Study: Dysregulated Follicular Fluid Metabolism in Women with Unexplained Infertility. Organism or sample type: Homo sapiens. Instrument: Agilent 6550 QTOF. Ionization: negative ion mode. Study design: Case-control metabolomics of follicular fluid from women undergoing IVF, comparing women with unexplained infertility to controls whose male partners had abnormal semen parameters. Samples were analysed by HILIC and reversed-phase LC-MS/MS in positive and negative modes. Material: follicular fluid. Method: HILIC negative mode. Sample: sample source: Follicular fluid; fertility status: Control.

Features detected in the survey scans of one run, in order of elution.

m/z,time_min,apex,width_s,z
149.041,11.76,1.1e3,37,-
256.053,11.76,6.2e2,87,-
158.974,11.76,5.8e2,223,-
203.827,11.76,5.1e2,103,-
237.910,11.76,4.3e2,15,-
170.014,11.76,3.5e2,10,-
474.207,11.76,3.0e2,18,-
295.095,11.79,9.7e2,16,-
277.047,11.79,7.9e2,75,-
189.016,11.79,7.6e2,13,-
215.026,11.79,7.3e2,6,-
146.041,11.79,5.3e2,41,-
121.026,11.79,4.7e2,29,-
219.043,11.79,3.9e2,52,-
474.162,11.79,3.8e2,19,-
349.076,11.79,3.4e2,11,-
157.928,11.79,3.3e2,22,-
195.045,11.81,1.5e3,40,-
375.092,11.81,6.9e2,41,-
428.065,11.81,6.9e2,15,-
177.900,11.81,5.4e2,20,-
503.067,11.81,5.4e2,14,-
245.036,11.81,5.2e2,12,-
215.062,11.81,5.1e2,33,-
360.097,11.81,4.8e2,15,-
211.968,11.81,3.2e2,14,-
443.085,11.82,8.6e2,37,-
321.069,11.82,6.1e2,82,-
289.064,11.82,6.0e2,26,-
618.064,11.82,4.9e2,43,-
401.070,11.82,4.8e2,23,-
190.994,11.82,4.5e2,15,-
459.073,11.82,3.5e2,21,-
422.068,11.82,3.4e2,12,-
432.123,11.82,3.2e2,11,-
397.167,11.82,3.0e2,19,-
265.087,11.84,1.4e3,25,-
165.035,11.84,8.8e2,48,-
188.026,11.84,5.4e2,22,-
387.095,11.84,5.2e2,27,-
309.042,11.84,4.9e2,23,-
295.021,11.84,4.2e2,14,-
147.026,11.84,3.9e2,8,-
308.999,11.84,3.7e2,20,-
545.240,11.84,3.5e2,28,-
290.058,11.86,7.1e2,60,-
414.102,11.86,6.6e2,14,-
305.055,11.86,5.8e2,26,-
187.067,11.86,5.3e2,46,-
231.019,11.86,5.0e2,23,-
354.140,11.86,4.7e2,21,-
449.088,11.86,4.4e2,23,-
430.064,11.86,2.6e2,13,-
256.816,11.87,1.6e3,548,-
237.055,11.87,5.3e2,51,-
661.319,11.87,3.9e2,34,-
332.070,11.87,3.9e2,8,-
343.063,11.87,3.8e2,19,-
309.106,11.87,3.4e2,10,-
328.007,11.87,2.6e2,11,-
299.946,11.94,7.7e2,136,-
132.896,11.94,3.9e2,23,-
432.131,11.94,3.8e2,17,-
122.021,11.94,3.1e2,13,-
442.094,11.97,5.9e2,22,-
453.067,11.97,4.8e2,108,-
168.831,11.97,4.3e2,56,-
185.051,11.97,4.0e2,20,-
458.074,11.97,3.1e2,18,-
251.031,11.99,9.9e2,51,-
118.976,11.99,3.5e2,22,-
128.007,12.01,8.0e2,48,-
390.118,12.01,7.7e2,63,-
291.029,12.01,5.4e2,34,-
159.008,12.01,5.2e2,73,-
342.021,12.01,4.8e2,22,-
480.066,12.01,3.8e2,25,-
129.034,12.01,3.2e2,14,-
450.064,12.02,6.2e2,13,-
165.035,12.02,6.1e2,37,-
350.114,12.02,5.8e2,22,-
370.110,12.02,4.3e2,54,-
542.192,12.02,2.5e2,10,-
524.059,12.04,8.2e2,57,-
260.913,12.04,4.5e2,16,-
270.935,12.04,4.1e2,71,-
330.073,12.04,3.8e2,12,-
297.078,12.06,6.1e2,11,-
258.054,12.06,5.2e2,28,-
342.016,12.06,4.7e2,41,-
472.058,12.06,3.6e2,23,-
196.989,12.06,2.9e2,12,-
261.807,12.07,1.2e3,412,-
171.015,12.07,6.2e2,20,-
232.848,12.07,4.4e2,26,-
231.023,12.07,3.9e2,18,-
372.900,12.07,2.9e2,13,-
515.557,12.14,4.8e2,36,-
502.064,12.14,3.9e2,23,-
334.136,12.14,3.7e2,34,-
